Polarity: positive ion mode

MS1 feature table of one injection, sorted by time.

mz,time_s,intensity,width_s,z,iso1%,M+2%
393.016,183,4.7e1,3,-,-,-
447.989,183,4.3e1,6,-,-,-
448.977,183,3.7e1,4,-,-,-
398.024,183,1.7e2,3,-,-,-
516.982,183,8.0e1,3,-,-,-
449.980,183,6.3e1,3,-,-,-
316.947,183,5.9e1,5,-,-,-
451.976,183,5.6e1,5,-,-,-
640.046,183,5.4e1,4,-,-,-
470.976,183,5.4e1,3,-,-,-
392.150,183,4.3e1,4,-,-,-
250.147,184,9.8e1,2,-,-,-
800.128,184,9.6e1,2,-,-,-
347.132,185,9.9e1,4,-,-,-
145.050,185,5.8e1,7,-,-,-
820.110,185,4.3e1,3,-,-,-
229.152,185,3.8e1,8,-,-,-
383.065,185,8.3e1,3,-,-,-
493.978,185,7.5e1,9,-,-,-
191.032,185,7.4e1,3,-,-,-
778.111,186,1.1e2,2,-,-,-
493.970,186,7.0e1,8,-,-,-
357.046,186,1.2e2,2,-,-,-
179.023,186,9.8e1,3,-,-,-
401.251,186,7.4e1,2,-,-,-
318.153,186,6.3e1,3,-,-,-
121.065,187,1.1e2,3,-,-,-
384.023,187,9.2e1,3,-,-,-
139.989,187,8.7e1,12,-,-,-
629.060,187,7.4e1,2,-,-,-
154.024,187,6.4e1,4,-,-,-
382.024,187,6.3e1,2,-,-,-
147.932,187,4.3e1,4,-,-,-
425.046,188,1.3e2,3,-,-,-
389.002,188,9.4e1,3,-,-,-
154.028,188,6.2e1,5,-,-,-
188.948,188,8.5e1,2,-,-,-
192.064,188,8.3e1,4,-,-,-
221.090,188,7.8e1,3,-,-,-
339.989,188,7.5e1,3,-,-,-
146.062,189,1.4e2,5,-,-,-
237.088,189,8.1e1,2,-,-,-
190.078,189,7.9e1,3,-,-,-
159.091,189,7.6e1,3,-,-,-
593.199,189,6.2e1,2,-,-,-
757.212,189,5.6e1,4,-,-,-
209.093,189,9.1e1,6,-,-,-
191.034,190,7.2e1,3,-,-,-
158.080,190,5.1e1,2,-,-,-
133.975,190,4.6e1,32,-,-,-
307.167,191,1.9e2,3,1,19,-
147.937,191,6.7e1,11,-,-,-
382.838,191,3.9e1,3,-,-,-
445.063,192,1.5e2,3,-,-,-
163.076,192,1.3e2,4,-,-,-
131.050,192,1.2e2,3,-,-,-
447.054,192,8.2e1,2,-,-,-
365.118,192,6.9e1,3,-,-,-
128.951,192,6.1e1,10,-,-,-
278.032,193,1.4e2,3,-,-,-
140.994,193,9.8e1,13,-,-,-
154.966,193,7.0e1,6,-,-,-
268.151,194,8.2e1,3,-,-,-
101.507,194,6.1e1,22,-,-,-
111.018,194,5.4e1,13,-,-,-
382.848,194,4.5e1,4,-,-,-
140.953,194,8.6e1,11,-,-,-
380.837,194,3.8e1,8,-,-,-
138.979,195,1.1e2,46,-,-,-
182.964,195,6.2e1,8,-,-,-
100.012,195,7.2e1,29,-,-,-
142.992,195,5.1e1,12,-,-,-
149.934,195,5.0e1,12,-,-,-
627.155,196,6.7e1,2,-,-,-
177.054,196,4.2e1,29,-,-,-
751.153,196,1.0e2,2,-,-,-
387.984,196,6.8e1,6,-,-,-
1536.267,197,1.8e2,3,-,-,-
1538.262,197,1.8e2,3,1,59,-
310.024,197,1.8e2,8,-,-,-
218.122,197,1.4e2,3,-,-,-
1040.151,197,1.3e2,3,-,-,-
1035.166,197,9.0e1,3,-,-,-
436.145,197,8.0e1,6,-,-,-
589.037,197,7.1e1,7,-,-,-
1534.264,197,6.6e1,3,-,-,-
749.161,197,5.7e1,4,-,-,-
463.080,197,5.6e1,5,-,-,-
961.192,197,5.0e1,4,1,74,-
543.038,197,4.1e1,3,-,-,-
721.183,197,1.9e2,3,1,28,67
136.112,197,1.6e2,3,-,-,-
561.127,197,1.2e2,3,-,-,-
472.072,197,1.1e2,7,-,-,-
556.120,197,1.0e2,3,-,-,-
396.149,197,1.0e2,5,1,39,-
170.100,197,8.2e1,3,-,-,-
1036.156,197,8.1e1,3,-,-,-
827.320,197,7.9e1,3,-,-,-
747.220,197,7.2e1,2,-,-,-
1038.151,197,6.7e1,3,-,-,-
1482.354,197,5.3e1,3,-,-,-
772.140,197,4.5e1,2,-,-,-
695.240,198,1.2e2,4,-,-,-
1491.228,198,1.1e2,3,1,73,93
1413.254,198,8.5e1,3,-,-,-
1411.266,198,8.2e1,2,-,-,-
414.650,198,7.9e1,3,-,-,-
1456.301,198,4.6e1,4,-,-,-
1355.342,198,4.4e1,3,-,-,-
511.072,198,4.0e1,5,-,-,-
1029.151,198,3.7e1,3,-,-,-
942.191,199,1.0e2,4,-,-,-
514.078,199,9.9e1,3,-,-,-
496.116,199,9.7e1,4,-,-,-
190.049,199,7.7e1,5,-,-,-
894.217,199,6.9e1,4,-,-,-
415.623,199,6.4e1,3,-,-,-
202.471,199,6.3e1,3,-,-,-
532.068,199,4.3e1,5,-,-,-
918.143,199,1.6e2,4,1,42,53
209.057,199,1.1e2,4,-,-,-
817.174,199,9.8e1,3,1,41,-
336.116,199,8.6e1,3,-,-,-
1003.092,199,5.8e1,6,-,-,-
449.067,199,5.5e1,5,-,-,-
758.085,199,4.9e1,3,-,-,-
676.136,200,9.2e1,3,-,-,-
239.048,200,8.2e1,5,-,-,-
516.078,200,7.9e1,3,-,-,-
401.100,200,7.9e1,3,-,-,-
352.086,200,7.4e1,6,-,-,-
368.102,200,6.6e1,4,-,-,-
367.095,200,6.4e1,4,-,-,-
1366.202,200,5.5e1,2,1,70,-
678.126,200,5.3e1,4,-,-,-
990.108,200,5.0e1,4,-,-,-
573.158,200,4.8e1,4,-,-,-
875.101,200,4.1e1,5,-,-,-
756.089,200,7.7e1,4,-,-,-
873.091,200,7.2e1,4,-,-,-
376.986,200,5.3e1,5,-,-,-
189.049,200,5.1e1,4,-,-,-
669.046,200,3.7e1,4,-,-,-
502.987,201,1.0e2,6,-,-,-
218.120,201,7.6e1,6,-,-,-
252.968,201,6.8e1,4,-,-,-
146.062,201,6.2e1,8,-,-,-
753.099,201,5.4e1,4,-,-,-
304.007,201,5.0e1,6,-,-,-
717.028,201,4.2e1,5,-,-,-
427.023,201,3.7e1,2,-,-,-
712.091,201,1.4e2,6,-,-,-
667.037,201,9.3e1,5,1,39,-
422.024,201,8.6e1,2,-,-,-
546.024,201,6.1e1,9,1,48,-
306.014,201,5.2e1,4,-,-,-
608.104,201,4.3e1,3,-,-,-
223.060,201,3.7e1,4,-,-,-
850.124,202,1.8e2,2,-,-,-
551.038,202,1.6e2,5,-,-,-
807.075,202,1.3e2,3,-,-,-
354.004,202,6.2e1,4,-,-,-
357.009,202,6.2e1,3,-,-,-
425.031,202,5.7e1,4,-,-,-
351.098,202,5.3e1,4,-,-,-
235.985,202,1.0e2,3,-,-,-
508.984,202,9.5e1,7,1,27,-
193.085,202,4.8e1,2,-,-,-
751.163,202,4.7e1,5,-,-,-
147.934,203,6.0e1,9,-,-,-
182.964,204,6.3e1,6,-,-,-
125.963,205,4.5e1,4,-,-,-
310.147,205,5.8e1,3,-,-,-
178.991,205,4.9e1,9,-,-,-
186.968,206,1.3e2,4,-,-,-
139.988,206,5.9e1,6,-,-,-
147.937,206,4.7e1,6,-,-,-
382.837,206,3.7e1,5,-,-,-
114.959,207,5.0e1,6,-,-,-
142.991,208,4.9e1,12,-,-,-
457.107,208,9.2e1,4,-,-,-
355.101,209,1.5e2,3,1,19,-
140.994,209,1.0e2,18,-,-,-
337.137,209,4.7e1,3,-,-,-
859.142,209,9.5e1,3,-,-,-
147.933,209,5.4e1,4,-,-,-
149.933,209,5.1e1,10,-,-,-
303.047,209,4.0e1,3,-,-,-
667.081,210,1.6e2,3,-,-,-
546.054,210,1.3e2,4,1,27,-
815.141,210,1.2e2,3,-,-,-
785.168,210,1.1e2,2,2,76,-
810.136,210,8.6e1,3,-,-,-
669.081,210,8.4e1,2,-,-,-
587.080,210,4.9e1,3,-,-,-
664.071,210,7.5e1,4,-,-,-
207.064,211,7.9e1,7,-,-,-
619.317,211,3.7e1,2,-,-,-
504.994,211,4.6e1,4,-,-,-
295.128,212,8.9e1,3,-,-,-
190.022,212,4.7e1,3,-,-,-
147.046,212,1.1e2,3,-,-,-
465.098,212,9.9e1,4,-,-,-
154.967,212,8.0e1,23,-,-,-
562.050,212,5.7e1,3,-,-,-
146.062,212,5.1e1,5,-,-,-
323.110,212,4.5e1,2,-,-,-
165.054,212,4.5e1,3,-,-,-
202.123,213,7.8e1,13,-,-,-
429.036,213,4.7e1,3,-,-,-
603.079,213,4.3e1,3,-,-,-
130.159,214,1.1e2,3,-,-,-
113.964,214,1.1e2,51,-,-,-
427.157,214,7.8e1,2,-,-,-
389.213,214,8.6e1,4,-,-,-
139.986,214,6.7e1,8,-,-,-
158.962,215,1.6e2,51,-,-,-
182.962,216,6.6e1,31,1,21,-
184.986,216,1.6e2,51,-,-,-
145.955,216,1.4e2,18,-,-,-
140.952,216,8.4e1,53,-,-,-
101.966,216,8.4e1,50,-,-,-
642.188,216,6.4e1,2,-,-,-
114.961,216,5.5e1,12,-,-,-
128.952,217,5.7e1,19,-,-,-
369.116,217,5.6e1,3,-,-,-
281.053,217,3.9e1,9,-,-,-
566.032,217,1.0e2,4,-,-,-
383.836,217,3.7e1,10,-,-,-
141.959,218,1.1e2,49,-,-,-
137.965,218,6.2e1,39,-,-,-
146.064,218,5.4e1,19,-,-,-
706.320,218,4.2e1,3,-,-,-
142.990,218,4.0e1,7,-,-,-
229.155,219,9.9e1,2,-,-,-
147.046,219,9.5e1,2,-,-,-
202.127,220,5.4e1,11,-,-,-
1534.373,220,1.8e2,4,-,-,-
652.091,220,1.1e2,5,-,-,-
869.103,220,8.3e1,4,1,53,-
376.099,220,7.8e1,3,-,-,-
1168.750,220,5.6e1,3,-,-,-
654.089,220,4.7e1,5,-,-,-
795.639,220,3.8e1,4,-,-,-
836.152,221,1.8e2,4,1,50,-
741.870,221,1.6e2,3,-,-,-
440.147,221,1.5e2,3,-,-,-
649.082,221,1.3e2,4,-,-,-
833.125,221,8.6e1,4,-,-,-
847.128,221,8.6e1,3,-,-,-
422.141,221,7.8e1,3,-,-,-
1167.258,221,7.4e1,4,1,116,-
129.054,221,7.1e1,5,-,-,-
877.176,221,6.2e1,4,-,-,-
419.582,221,5.1e1,5,-,-,-
863.107,221,5.0e1,5,-,-,-
740.161,221,4.1e1,3,-,-,-
768.186,221,1.5e2,3,2,78,-
1226.245,221,1.2e2,3,1,104,58
796.137,221,1.1e2,3,-,-,-
849.115,221,8.5e1,4,-,-,-
772.185,221,8.0e1,2,-,-,-
1539.874,221,6.5e1,3,-,-,-
1049.341,221,5.6e1,2,-,-,-
1907.978,221,5.3e1,2,2,118,-
790.141,221,5.2e1,4,-,-,-
854.163,221,4.5e1,4,-,-,-
449.114,221,4.5e1,4,-,-,-
1203.241,221,4.4e1,2,1,91,-
831.629,221,4.2e1,3,-,-,-
851.109,221,3.7e1,5,1,68,-
797.642,221,3.7e1,3,-,-,-
865.107,221,3.6e1,5,-,-,-
648.077,222,1.5e2,5,-,-,-
918.138,222,1.4e2,3,-,-,-
867.112,222,6.8e1,6,1,76,-
1165.751,222,5.0e1,3,-,-,-
832.626,222,4.4e1,4,-,-,-
1391.315,222,4.4e1,3,-,-,-
834.131,222,5.1e1,4,-,-,-
650.089,222,4.4e1,6,-,-,-
186.952,223,5.2e1,3,-,-,-
397.028,224,4.9e1,4,-,-,-
182.064,224,1.1e2,3,-,-,-
293.114,224,8.3e1,2,-,-,-
483.989,224,6.1e1,3,-,-,-
177.053,225,6.9e1,5,-,-,-
147.937,225,6.8e1,7,-,-,-
440.040,226,8.1e1,3,-,-,-
236.989,226,6.5e1,4,-,-,-
425.083,226,1.6e2,3,-,-,-
489.053,226,1.5e2,3,-,-,-
386.118,226,1.1e2,3,-,-,-
176.969,226,9.8e1,4,-,-,-
491.042,226,8.3e1,4,-,-,-
538.322,226,7.5e1,3,-,-,-
178.963,226,3.8e1,4,-,-,-
505.179,227,1.3e2,6,1,31,-
130.967,227,4.3e1,19,-,-,-
408.130,228,7.4e1,2,-,-,-
773.214,228,4.6e1,4,-,-,-
456.149,228,1.6e2,3,-,-,-
308.112,228,1.4e2,3,-,-,-
263.540,228,5.8e1,3,-,-,-
149.931,228,4.7e1,7,-,-,-
470.163,228,4.2e1,3,-,-,-
328.028,229,1.0e2,2,-,-,-
334.027,229,6.5e1,3,-,-,-
675.119,229,5.7e1,3,-,-,-
202.125,229,4.8e1,29,-,-,-
369.033,229,4.4e1,3,-,-,-
548.046,229,4.2e1,3,-,-,-
603.316,229,4.0e1,3,-,-,-
449.104,229,1.3e2,3,-,-,-
233.082,229,7.4e1,4,-,-,-
757.227,230,4.9e1,7,-,-,-
297.082,230,4.3e1,24,-,-,-
140.994,231,1.0e2,24,-,-,-
415.119,231,3.9e1,5,-,-,-
149.024,231,3.8e1,18,-,-,-
538.996,232,1.1e2,3,-,-,-
382.096,232,5.5e1,3,-,-,-
415.113,232,5.5e1,4,-,-,-
540.989,232,4.8e1,4,-,-,-
401.121,232,4.4e1,3,-,-,-
121.029,232,5.0e1,3,-,-,-
532.987,232,4.6e1,5,-,-,-
223.058,232,4.1e1,3,-,-,-
564.059,233,7.0e1,3,-,-,-
322.025,233,1.1e2,3,-,-,-
690.323,233,4.0e1,3,-,-,-
207.064,234,1.9e2,4,-,-,-
630.305,234,1.7e2,4,1,42,-
225.075,234,8.4e1,2,-,-,-
489.052,234,6.1e1,3,-,-,-
404.155,234,7.9e1,3,-,-,-
891.147,234,5.4e1,3,-,-,-
628.199,234,3.8e1,6,-,-,-
425.084,235,1.4e2,3,-,-,-
409.109,235,9.1e1,4,1,25,-
612.920,235,7.2e1,3,-,-,-
548.044,235,5.2e1,4,-,-,-
145.050,235,4.5e1,7,-,-,-
1280.241,235,1.7e2,2,-,-,-
667.082,235,1.5e2,3,-,-,-
1115.188,235,1.5e2,2,-,-,-
303.048,235,1.5e2,4,-,-,-
649.121,235,1.1e2,4,-,-,-
546.055,235,9.0e1,3,-,-,-
638.114,235,8.1e1,2,2,73,-
610.149,235,7.9e1,2,-,-,-
669.082,235,7.1e1,3,-,-,-
521.019,235,5.4e1,3,-,-,-
706.086,235,5.4e1,3,-,-,-
1221.321,235,5.4e1,2,-,-,-
634.142,235,5.3e1,3,-,-,-
643.154,235,4.7e1,3,-,-,-
719.038,235,4.2e1,3,-,-,-
354.547,235,4.2e1,3,-,-,-
291.171,236,6.9e1,3,-,-,-
503.019,236,5.4e1,4,-,-,-
706.320,236,8.9e1,4,-,-,-
707.333,236,5.4e1,3,-,-,-
530.253,237,6.1e1,3,-,-,-
139.987,237,6.0e1,11,-,-,-
207.138,237,5.9e1,3,-,-,-
498.257,237,6.2e1,3,-,-,-
355.118,238,5.7e1,4,-,-,-
142.991,238,4.2e1,3,-,-,-
211.131,239,4.7e1,3,-,-,-
149.934,239,6.7e1,34,-,-,-
147.934,240,5.8e1,22,-,-,-
178.990,240,5.3e1,29,-,-,-
450.105,241,5.6e1,4,-,-,-
416.190,242,6.4e1,4,-,-,-
985.118,242,1.9e2,3,1,56,-
665.115,242,1.9e2,4,-,-,-
1312.231,242,1.5e2,2,-,-,-
518.014,242,1.3e2,5,1,30,-
630.164,242,1.2e2,3,-,-,-
687.075,242,1.2e2,2,1,29,-
1307.237,242,1.1e2,3,-,-,-
633.159,242,8.4e1,4,-,-,-
379.027,242,7.3e1,4,-,-,-
755.044,242,5.4e1,3,-,-,-
678.062,242,4.2e1,6,-,-,-
722.080,243,8.8e1,3,-,-,-
399.996,243,6.3e1,5,-,-,-
301.035,243,5.7e1,4,-,-,-
147.937,244,6.4e1,6,-,-,-
182.960,244,5.0e1,6,-,-,-
787.232,244,4.9e1,2,-,-,-
177.053,245,6.7e1,8,-,-,-
218.103,246,1.4e2,4,-,-,-
207.065,246,1.1e2,3,-,-,-
383.138,246,7.2e1,5,-,-,-
554.176,246,6.8e1,2,-,-,-
303.137,246,6.3e1,4,-,-,-
156.991,246,5.5e1,5,-,-,-
